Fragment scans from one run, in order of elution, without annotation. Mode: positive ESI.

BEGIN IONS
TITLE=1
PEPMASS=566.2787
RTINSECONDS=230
74.0649 11
86.1017 16
110.0764 29
130.0694 100
131.0733 14
132.0869 10
132.1064 21
136.0796 12
159.0961 96
160.0974 10
162.0787 9
185.0944 9
187.0901 10
187.1478 10
212.1068 20
233.1533 44
234.1379 22
235.1234 47
250.1227 10
331.1536 31
349.1643 9
484.3043 12
END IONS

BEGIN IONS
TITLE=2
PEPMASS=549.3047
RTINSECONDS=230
86.1019 6
100.0810 14
116.0754 26
120.0856 23
126.0947 3
144.1066 3
146.0856 100
147.0883 9
159.0959 8
213.1646 3
239.1788 21
240.1845 3
241.1598 6
259.1683 76
260.1725 10
263.1420 48
264.1470 8
267.1738 11
287.1624 36
288.1666 7
301.1563 3
434.2320 6
END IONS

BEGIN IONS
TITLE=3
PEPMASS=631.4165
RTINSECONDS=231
86.1021 23
159.1166 17
171.0794 21
185.1691 93
187.1118 22
189.0904 23
213.1631 100
214.1660 18
231.1731 34
270.1474 66
288.1602 24
296.2012 21
314.2104 34
340.2014 58
365.2227 33
368.1942 19
383.2322 58
401.2411 35
419.2515 16
482.3007 35
500.3094 21
515.2628 28
END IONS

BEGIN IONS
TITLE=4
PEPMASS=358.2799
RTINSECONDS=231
84.0878 7
86.1015 100
87.1056 6
96.0494 5
103.0604 5
105.0737 5
109.1073 5
120.0855 12
123.1199 8
124.0771 5
130.0908 7
131.0547 5
132.1065 5
137.0653 7
143.0985 7
159.0768 6
199.1838 36
202.1140 8
216.1264 8
227.1788 6
245.1850 11
253.1469 5
END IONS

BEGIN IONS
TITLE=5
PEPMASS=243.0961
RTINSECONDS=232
103.0590 5
104.0551 2
118.0691 5
130.0696 12
145.0802 22
157.0705 5
170.0762 25
171.0768 3
172.0912 100
173.0941 9
182.0762 2
190.1012 4
197.0847 3
198.0703 83
199.0732 8
199.1020 2
200.0859 12
216.0806 70
217.0845 6
225.0825 2
END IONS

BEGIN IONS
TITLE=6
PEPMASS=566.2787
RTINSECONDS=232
86.1025 23
110.0761 23
130.0703 74
131.0738 14
132.0854 12
136.0803 12
159.0957 100
160.0994 14
162.0791 16
187.0902 20
187.1482 13
212.1045 15
233.1557 31
234.1384 25
235.1203 32
243.0904 13
272.1793 52
273.1787 16
275.1621 17
331.1546 20
484.3026 18
563.2906 15
END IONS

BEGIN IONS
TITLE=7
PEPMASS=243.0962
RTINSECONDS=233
103.0595 8
118.0699 4
130.0700 10
145.0810 21
157.0716 4
170.0748 24
172.0907 100
173.0954 10
182.0772 2
190.1032 3
197.0850 3
198.0702 81
199.0732 6
199.1000 2
200.0861 10
201.0884 2
216.0807 60
217.0827 6
END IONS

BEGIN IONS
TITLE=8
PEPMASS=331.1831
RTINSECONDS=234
86.1019 6
105.0756 8
107.0547 8
107.0900 11
109.1078 7
110.0765 7
119.0903 7
120.0870 10
137.0996 6
157.1073 6
159.1210 9
185.1369 6
197.1377 6
211.1516 10
213.1330 8
239.1889 6
243.0891 6
259.1546 100
260.1549 11
269.1924 11
273.1689 10
287.2028 10
END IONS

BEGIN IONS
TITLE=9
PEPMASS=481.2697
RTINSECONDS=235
85.0344 38
86.1024 9
110.0754 14
120.0853 10
126.0264 50
144.1058 9
148.0803 17
149.1365 19
156.0807 14
159.0948 7
167.1469 16
173.1326 8
180.1067 10
217.0845 8
231.1617 14
269.1772 20
297.1752 10
302.1452 18
315.1823 9
355.2619 12
356.2461 100
357.2501 14
END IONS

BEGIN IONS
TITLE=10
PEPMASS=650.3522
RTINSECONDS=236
86.1022 10
100.0805 14
116.0742 13
120.0859 18
136.0789 9
177.0572 8
201.1250 9
213.1646 13
229.1221 10
241.1602 10
247.1311 100
248.1372 10
250.1359 10
263.1424 38
274.1402 20
342.2082 18
360.2145 59
363.2189 13
370.2004 14
388.2100 39
535.2809 15
648.2974 9
END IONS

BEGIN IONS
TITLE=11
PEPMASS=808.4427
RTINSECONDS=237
185.0961 30
201.1275 77
203.1055 19
229.1223 54
284.1648 29
312.1587 29
315.1680 19
330.1687 41
395.1963 48
413.2101 100
414.2052 25
416.2180 16
431.2166 23
447.2369 19
465.2320 17
512.2720 54
513.2668 16
530.2871 22
560.3156 16
644.3317 22
728.4073 26
791.3923 31
END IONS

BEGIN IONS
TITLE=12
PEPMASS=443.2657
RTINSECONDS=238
86.1025 5
107.0544 16
130.1277 25
136.0807 3
149.0647 4
173.1340 3
206.1213 100
207.1249 13
277.1954 7
278.1776 20
279.1814 4
295.2048 36
296.2079 7
END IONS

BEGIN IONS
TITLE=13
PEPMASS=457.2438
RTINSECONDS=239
70.0709 9
86.1023 12
107.0533 17
116.0749 4
125.1119 7
126.0961 28
136.0795 4
143.1222 13
144.1068 29
183.1537 6
187.1464 5
199.1839 11
206.1216 100
207.1253 17
229.1582 69
230.1596 8
291.1726 14
292.1593 21
293.1613 4
309.1843 49
310.1864 12
457.2395 5
END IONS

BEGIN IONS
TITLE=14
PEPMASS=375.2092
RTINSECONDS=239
86.1008 3
110.0758 29
115.0580 4
120.0857 7
121.1051 3
122.0767 4
123.1229 3
130.0693 7
132.0862 17
142.0690 9
144.0834 5
147.0476 3
159.0964 36
170.0637 24
195.0911 3
203.1448 3
211.1394 4
245.1377 4
252.1114 7
303.1814 100
304.1829 16
365.1747 4
END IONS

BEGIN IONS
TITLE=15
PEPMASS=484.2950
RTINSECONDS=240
86.1012 4
107.0543 8
110.0757 9
114.0958 5
156.0809 11
171.1549 8
180.1073 4
205.1373 4
206.1211 100
207.1247 15
214.1582 4
277.1951 18
278.1983 4
318.2200 46
319.2135 13
320.2108 4
336.2313 45
337.2342 11
438.2981 10
439.3038 3
482.2884 9
484.3013 33
END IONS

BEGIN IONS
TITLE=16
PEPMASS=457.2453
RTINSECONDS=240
70.0718 14
86.1020 27
107.0553 22
120.0860 17
126.0955 45
143.1213 9
144.1062 26
148.1177 8
159.0954 11
183.1533 11
187.1481 18
206.1218 100
207.1257 22
215.1431 11
218.0863 9
227.1779 11
229.1573 67
251.1425 40
291.1760 19
292.1591 24
309.1851 37
454.2329 12
END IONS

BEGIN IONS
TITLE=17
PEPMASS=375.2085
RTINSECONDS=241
93.0746 6
110.0764 35
111.0478 5
116.0740 6
120.0864 13
130.0689 11
132.0862 17
137.0639 6
142.0733 7
144.0843 8
147.0880 8
159.0965 33
163.0774 9
170.0642 25
185.1360 6
189.0817 5
195.1436 5
197.0946 5
252.1164 7
303.1797 100
304.1852 13
365.1787 6
END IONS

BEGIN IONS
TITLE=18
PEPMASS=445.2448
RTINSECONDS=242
72.0870 6
137.0641 73
138.0671 8
179.0744 13
250.1468 100
251.1502 16
267.1732 65
268.1759 10
END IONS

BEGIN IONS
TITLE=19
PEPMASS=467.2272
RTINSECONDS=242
86.1023 9
110.0758 81
120.0845 14
156.0813 100
157.0835 7
187.1470 22
215.1432 6
244.0992 7
245.1026 6
258.1153 7
316.1389 6
378.0935 5
404.2943 5
420.2925 5
450.3000 5
452.1920 21
453.1960 7
465.2372 7
END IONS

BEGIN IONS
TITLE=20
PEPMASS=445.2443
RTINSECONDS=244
72.0871 7
137.0641 70
138.0673 7
140.0737 2
179.0741 15
180.0811 2
206.1214 8
207.1224 3
250.1469 100
251.1505 15
253.1619 2
267.1733 64
268.1759 9
295.2017 3
END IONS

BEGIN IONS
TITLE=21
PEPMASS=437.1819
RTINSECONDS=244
86.1021 5
107.0527 3
110.0756 4
120.0879 4
136.0812 3
156.0798 3
180.1053 3
181.0563 5
206.1219 5
274.1485 3
275.1794 3
316.0645 5
348.0923 6
349.0767 9
351.0870 3
366.0966 10
367.1006 3
378.1005 100
379.1016 20
420.1484 34
421.1479 9
435.2371 6
END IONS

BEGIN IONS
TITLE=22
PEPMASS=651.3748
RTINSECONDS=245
116.0757 24
212.1312 15
229.1582 38
261.1638 19
264.1268 72
282.1369 57
311.1773 49
339.1731 35
341.1881 60
342.1919 14
359.1988 100
360.2014 27
369.1838 47
377.2092 39
387.1949 73
388.2002 17
395.2188 22
405.2044 38
452.2571 29
482.2663 31
500.2766 37
518.2867 16
END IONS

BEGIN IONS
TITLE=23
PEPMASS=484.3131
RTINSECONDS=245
86.1023 8
95.0635 6
110.0759 70
111.0782 9
112.0905 6
120.0854 13
156.0808 78
157.0846 10
173.1352 6
175.1185 7
206.1207 13
293.2158 7
336.2297 6
420.2864 19
438.2989 100
439.2995 29
440.3137 20
464.3153 19
465.3203 8
466.2928 23
467.2953 8
482.2856 22
END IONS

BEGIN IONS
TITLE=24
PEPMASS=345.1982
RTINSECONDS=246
130.0698 2
273.1708 100
274.1738 11
END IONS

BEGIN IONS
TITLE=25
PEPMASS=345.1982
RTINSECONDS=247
273.1705 100
274.1742 11
END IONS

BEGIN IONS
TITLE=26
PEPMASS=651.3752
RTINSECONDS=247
116.0761 14
120.0860 17
229.1578 42
261.1621 21
264.1271 63
282.1361 66
311.1790 29
339.1733 20
341.1881 52
359.1990 100
360.2033 23
369.1843 33
377.2099 33
387.1929 68
388.1975 21
395.2203 24
405.2047 30
423.2126 22
452.2562 28
482.2686 26
500.2757 33
518.2886 17
END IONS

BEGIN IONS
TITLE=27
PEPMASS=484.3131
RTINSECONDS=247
110.0753 80
111.0787 9
112.0917 11
120.0843 16
139.1147 10
151.1163 14
156.0806 98
175.1247 10
206.1210 12
293.2112 11
420.2861 41
421.2845 14
422.3038 9
438.2974 96
439.2997 30
440.3126 16
464.3188 100
465.3195 33
466.2938 77
467.2979 26
482.2980 20
482.3219 27
END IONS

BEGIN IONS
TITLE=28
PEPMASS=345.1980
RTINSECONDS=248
215.1294 2
273.1702 100
274.1746 11
END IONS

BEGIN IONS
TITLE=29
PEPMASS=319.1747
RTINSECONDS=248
106.0702 8
107.0763 3
120.0845 4
124.0803 5
132.0849 6
134.0653 21
135.0712 13
136.0813 7
138.0957 4
148.0802 100
149.0843 12
166.0903 57
167.0928 7
176.0739 14
177.0812 2
178.0896 2
194.0847 75
195.0867 5
231.1531 3
259.1514 4
273.1603 3
END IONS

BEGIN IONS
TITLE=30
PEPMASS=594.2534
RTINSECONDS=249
126.0259 20
199.1502 5
208.0674 25
209.1356 5
227.1457 14
229.1624 6
253.1618 10
317.2284 12
335.2397 79
336.2431 21
337.2481 4
352.1606 6
353.2499 24
354.2506 7
378.1751 5
460.2534 65
461.2569 19
462.2529 5
478.2630 100
479.2660 28
480.2674 8
496.2736 6
END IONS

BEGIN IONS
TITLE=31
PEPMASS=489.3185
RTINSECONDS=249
70.0724 5
86.1022 37
87.1062 3
116.0753 24
117.0783 2
120.0853 59
121.0887 5
159.0952 4
175.1221 3
184.0798 3
199.1845 4
229.1584 37
230.1592 5
233.1682 100
234.1720 17
261.1630 46
262.1664 9
263.1423 5
272.1780 2
368.1383 3
374.2462 3
487.3510 9
END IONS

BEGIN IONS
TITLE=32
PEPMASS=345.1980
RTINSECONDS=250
273.1705 100
274.1730 11
END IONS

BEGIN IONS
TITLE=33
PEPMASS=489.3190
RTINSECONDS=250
70.0714 5
86.1019 36
110.0772 3
116.0754 24
120.0855 61
121.0885 5
175.1234 2
184.0783 3
187.0880 3
199.1854 5
211.1488 3
229.1572 53
230.1628 7
233.1681 100
234.1717 19
261.1629 48
262.1673 8
263.1453 5
374.2444 3
486.3087 3
487.3513 7
489.3229 3
END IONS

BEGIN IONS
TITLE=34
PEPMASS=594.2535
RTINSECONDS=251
126.0267 23
199.1499 5
208.0674 21
227.1467 11
229.1613 8
243.1785 5
253.1598 9
263.1430 7
317.2300 10
335.2395 72
336.2438 18
337.2530 8
352.1604 6
353.2492 18
378.1771 6
408.2235 5
460.2533 59
461.2581 15
462.2646 9
478.2630 100
479.2670 31
480.2660 10
END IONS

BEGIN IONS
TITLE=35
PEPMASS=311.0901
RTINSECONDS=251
92.0549 21
108.0494 35
109.0527 3
125.0630 3
127.0547 3
141.0581 4
154.0659 12
155.0726 7
156.0155 42
156.0812 100
157.0190 2
157.0835 5
158.0116 2
173.0623 7
218.0269 8
230.0825 5
245.1062 13
END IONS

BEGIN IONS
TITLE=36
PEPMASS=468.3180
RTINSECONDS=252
110.0762 22
111.0794 2
120.0858 4
133.0888 2
156.0813 29
225.1435 2
271.1483 4
285.1622 21
286.1644 3
343.1675 19
344.1753 100
345.1784 25
422.3057 2
466.2906 6
END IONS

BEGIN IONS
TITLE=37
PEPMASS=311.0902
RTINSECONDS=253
92.0547 21
108.0491 38
109.0521 2
110.0646 3
125.0627 3
127.0549 4
141.0575 4
154.0653 10
155.0729 8
156.0154 40
156.0811 100
157.0189 3
157.0839 6
173.0620 7
218.0262 7
230.0835 4
245.1065 11
END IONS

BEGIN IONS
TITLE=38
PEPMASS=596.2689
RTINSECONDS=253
126.0264 15
159.1210 3
199.1518 5
208.0672 13
209.1368 6
213.1672 5
227.1465 12
227.1827 5
241.1979 3
319.2448 15
320.2491 4
335.2386 4
337.2552 46
338.2585 13
352.1596 3
460.2539 3
462.2690 100
463.2724 31
464.2692 8
478.2635 4
480.2789 8
481.2826 2
END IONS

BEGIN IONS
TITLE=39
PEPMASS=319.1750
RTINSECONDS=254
106.0700 6
107.0787 3
124.0801 8
132.0846 5
133.1045 2
134.0644 22
135.0735 7
136.0795 6
148.0799 100
149.0852 10
150.0945 3
164.0756 3
166.0906 76
167.0942 4
176.0742 17
177.0808 3
194.0848 78
195.0873 10
231.1535 3
259.1462 4
273.1628 2
301.1571 2
END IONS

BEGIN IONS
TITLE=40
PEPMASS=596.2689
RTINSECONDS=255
126.0262 17
159.1213 5
199.1520 6
208.0672 14
209.1361 7
211.1516 3
213.1671 6
227.1465 15
227.1826 6
241.1983 4
319.2444 16
320.2491 5
335.2386 4
337.2553 49
338.2582 13
352.1599 4
460.2539 3
462.2690 100
463.2722 31
464.2696 7
478.2633 6
480.2797 8
END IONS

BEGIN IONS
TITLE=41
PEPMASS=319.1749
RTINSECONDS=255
83.0914 9
95.0537 6
106.0680 8
108.0855 38
121.1055 8
126.0967 16
134.0636 18
135.0731 7
136.0793 26
145.1075 7
148.0797 100
149.0863 14
150.0947 40
159.1209 5
166.0903 55
168.1050 25
169.1102 6
176.0742 15
178.0914 16
194.0859 61
195.0886 7
196.0999 13
END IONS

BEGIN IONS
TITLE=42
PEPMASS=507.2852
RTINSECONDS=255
85.0337 12
119.0908 11
123.0841 8
126.0266 47
137.0992 9
144.1073 16
147.1227 5
161.1374 6
162.1157 5
175.1533 13
185.1366 16
193.1624 5
203.1466 20
221.1573 46
222.1589 7
323.1865 5
328.1606 7
346.1719 9
381.2767 19
382.2631 100
383.2652 24
435.2573 10
END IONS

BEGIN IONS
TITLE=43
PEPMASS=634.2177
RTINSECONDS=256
518.2281 3
534.2215 8
535.2236 3
536.2370 100
537.2390 32
538.2349 9
554.2452 11
555.2541 3
END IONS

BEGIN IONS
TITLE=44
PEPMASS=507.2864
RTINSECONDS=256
85.0337 18
109.1058 6
119.0891 15
123.0857 6
126.0270 48
137.1003 11
143.0907 7
144.1055 18
161.1369 6
175.1526 21
185.1356 13
193.1626 6
203.1461 22
221.1573 55
222.1619 8
323.1903 6
328.1591 5
346.1700 7
381.2754 18
382.2617 100
383.2625 23
435.2562 15
END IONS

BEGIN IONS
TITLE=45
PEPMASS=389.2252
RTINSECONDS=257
95.0901 5
107.0893 3
109.1077 3
110.0699 3
119.0901 4
121.1058 5
133.1006 4
135.1220 3
145.1046 5
147.1248 4
159.1167 6
173.1392 3
187.1529 3
211.1538 3
317.1967 100
318.2002 10
331.2110 4
335.2361 3
344.1165 4
345.1203 3
353.2531 6
371.2545 3
END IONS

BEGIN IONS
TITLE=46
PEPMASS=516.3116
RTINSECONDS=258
86.1011 10
126.0269 100
133.1049 10
147.1210 13
159.1216 19
161.1348 26
189.1327 12
199.1521 17
208.0679 20
213.1662 13
227.1436 9
227.1822 9
229.1617 9
300.1293 9
319.2440 19
337.2548 61
338.2597 18
355.2654 18
356.2735 8
462.2685 65
463.2688 13
480.2789 22
END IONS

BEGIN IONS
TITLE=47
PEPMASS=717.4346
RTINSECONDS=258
86.1023 5
120.0857 17
132.1069 6
185.1691 27
209.0952 7
213.1637 46
214.1662 7
229.1580 100
230.1606 14
247.1478 4
249.1261 6
277.1219 19
278.1263 5
340.1893 7
342.2039 4
358.2020 5
360.2310 24
361.2326 5
376.1889 5
461.2790 10
489.2723 26
490.2757 10
END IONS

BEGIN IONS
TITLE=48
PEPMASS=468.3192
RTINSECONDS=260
81.0752 4
84.0849 4
95.0660 6
107.0900 6
109.1074 4
110.0763 55
111.0724 3
133.1064 3
139.0560 4
147.1207 4
155.1108 4
156.0810 100
157.0840 12
180.1059 8
185.1344 4
245.1302 4
271.2123 4
277.2209 5
303.1677 4
344.1754 4
422.3033 12
466.2982 7
END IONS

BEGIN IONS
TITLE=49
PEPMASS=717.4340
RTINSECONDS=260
86.1021 12
120.0857 23
132.1063 6
180.1072 6
181.1041 6
185.1675 34
205.1020 7
213.1623 57
229.1591 100
230.1613 17
249.1258 6
277.1225 23
278.1254 6
337.2556 7
340.1890 10
358.1968 8
360.2294 23
461.2766 7
462.2726 14
472.1521 6
489.2743 17
490.2784 8
END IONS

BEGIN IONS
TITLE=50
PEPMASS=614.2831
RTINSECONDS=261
126.0275 7
148.0086 27
214.1590 9
242.1530 12
263.1432 21
319.2451 9
337.2551 35
338.2547 6
355.2365 7
395.2592 20
462.2702 100
463.2735 31
464.2736 8
480.2811 22
481.2827 7
484.2529 29
498.2914 8
502.2589 26
520.2728 34
536.2357 15
537.2332 6
538.2725 6
END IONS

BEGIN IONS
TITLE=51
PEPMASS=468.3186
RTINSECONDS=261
86.1022 9
95.0637 4
109.1062 6
110.0766 57
111.0771 5
119.0888 3
120.0872 4
125.0994 4
156.0813 100
157.0842 10
157.1386 8
180.1057 16
185.1340 4
217.1355 4
244.1687 5
245.1351 5
277.2173 4
303.1715 4
422.3036 26
423.3102 6
424.3097 3
466.2991 4
END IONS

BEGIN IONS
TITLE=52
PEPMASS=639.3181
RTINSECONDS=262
116.0742 4
263.1401 5
345.1465 100
346.1507 25
462.2709 6
470.2302 9
472.2480 5
506.2343 6
515.2274 4
522.2448 7
524.2439 14
536.2383 22
537.2354 12
538.2354 40
539.2386 12
540.2320 12
541.2351 5
542.2535 26
543.2554 6
554.2430 4
556.2522 5
557.2609 4
END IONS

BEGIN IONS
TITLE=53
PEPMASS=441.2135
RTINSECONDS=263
117.0376 6
145.0329 35
146.0364 4
149.0631 4
177.0587 100
178.0622 14
248.1333 2
265.1586 8
END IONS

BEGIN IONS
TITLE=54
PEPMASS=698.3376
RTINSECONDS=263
159.0998 4
180.1064 3
229.1555 2
284.1646 2
301.1602 6
303.1705 4
408.1636 4
410.1802 2
450.1705 100
451.1738 24
452.1729 9
462.2659 3
536.2416 6
537.2476 2
538.2004 3
556.2128 4
573.2397 23
574.2419 23
575.2507 8
638.1757 2
656.1847 9
680.3187 3
END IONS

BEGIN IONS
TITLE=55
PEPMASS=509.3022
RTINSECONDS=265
85.0343 25
121.1050 5
126.0265 49
144.1068 13
177.1686 11
180.1058 7
195.1778 9
240.1967 4
241.1835 7
259.1937 31
260.1961 5
297.2089 18
325.2012 8
330.1753 14
331.1793 4
343.1693 7
343.2124 5
348.1861 11
383.2928 16
384.2774 100
385.1428 4
385.2806 32
END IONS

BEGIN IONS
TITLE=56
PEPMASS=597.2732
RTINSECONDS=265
126.0264 11
208.0670 8
213.1675 5
227.1465 9
319.2447 12
337.2550 35
338.2588 9
343.1678 37
344.1737 100
345.1779 82
346.1803 16
462.2691 71
463.2722 21
464.2708 7
468.2501 10
469.2542 34
470.2606 22
471.2654 5
480.2796 5
593.3349 4
594.3371 61
595.3399 18
END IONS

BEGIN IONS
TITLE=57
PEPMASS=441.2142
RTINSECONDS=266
107.0908 5
117.0375 6
119.0938 4
131.0739 5
145.0330 29
147.0866 5
149.0644 7
159.1187 5
173.1352 4
177.0587 100
178.0616 7
209.1353 6
251.1797 13
252.1889 4
265.1569 11
269.1943 32
270.1961 7
297.1862 7
315.1926 8
316.1935 4
387.0757 5
439.1824 13
END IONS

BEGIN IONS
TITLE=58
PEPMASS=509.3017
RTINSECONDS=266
85.0348 20
120.0852 9
126.0264 44
128.1128 9
177.1667 11
180.1054 28
195.1783 14
240.2008 10
255.1741 24
259.1909 29
297.2079 17
325.1960 10
330.1781 12
343.1670 37
344.1742 15
348.1871 11
351.1888 13
383.2882 17
384.2780 100
385.2783 33
471.2833 11
507.3090 13
END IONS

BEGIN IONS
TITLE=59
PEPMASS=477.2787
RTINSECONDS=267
110.0758 6
116.0741 6
119.0879 6
121.1049 8
145.1067 5
180.1044 6
187.1525 6
209.1371 5
223.1377 5
247.0916 8
273.1058 8
287.1184 5
333.1803 4
337.2512 9
351.1866 21
352.1879 7
369.1972 17
399.1205 4
405.2474 100
406.2505 30
433.1606 6
462.2651 6
END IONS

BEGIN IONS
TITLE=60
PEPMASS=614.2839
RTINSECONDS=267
148.0079 21
337.2561 20
343.1682 79
344.1716 23
365.1506 59
366.1537 12
395.2576 16
462.2687 73
463.2717 20
480.2759 18
484.2527 16
490.2293 15
502.2612 21
518.2275 11
520.2695 20
536.2367 100
537.2405 29
554.2493 14
591.3171 61
592.3204 19
593.3306 16
612.3018 11
END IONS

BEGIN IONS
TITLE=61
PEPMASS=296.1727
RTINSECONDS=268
69.0762 11
96.0868 17
110.0651 52
119.0900 17
124.0796 100
125.0870 45
136.0783 34
143.0087 10
159.1243 13
162.0961 12
164.0732 47
180.1071 21
189.0475 13
197.1128 12
211.1252 36
225.1394 32
227.1409 11
236.1498 11
270.1354 19
271.1494 16
283.1502 18
285.1643 80
END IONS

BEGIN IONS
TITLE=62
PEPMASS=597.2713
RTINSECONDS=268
126.0265 13
208.0677 9
209.1356 7
213.1681 5
227.1463 11
319.2447 13
337.2550 39
338.2584 8
343.1677 35
344.1733 97
345.1785 100
346.1794 25
462.2689 82
463.2726 23
464.2697 8
468.2492 8
469.2535 25
470.2649 62
471.2689 18
480.2780 7
594.3353 44
595.3477 47
END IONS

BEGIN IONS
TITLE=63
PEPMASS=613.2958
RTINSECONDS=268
120.0851 18
136.0797 23
207.1173 23
210.0791 29
235.1097 17
263.1438 18
337.2554 29
343.1668 46
344.1706 17
365.1495 47
395.2559 14
462.2695 100
463.2728 25
480.2786 25
490.2359 12
502.2621 12
520.2703 12
536.2376 75
537.2379 24
567.3188 14
591.3168 33
613.3036 33
END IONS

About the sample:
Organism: Mus musculus
Mass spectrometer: impact
Sample: time: day 3 post-infection; latitude and longitude as deposited: 32.84 N, 117.26 W; method: LC-MS C18 positive ESI, maXis Impact; health: Chagas disease (infected); extract: 50% methanol; infection phase: post; treatment: Trypanosoma cruzi infection (CL+Luc); material: feces
Keywords: Chagas, fecal, Trypanosoma cruzi
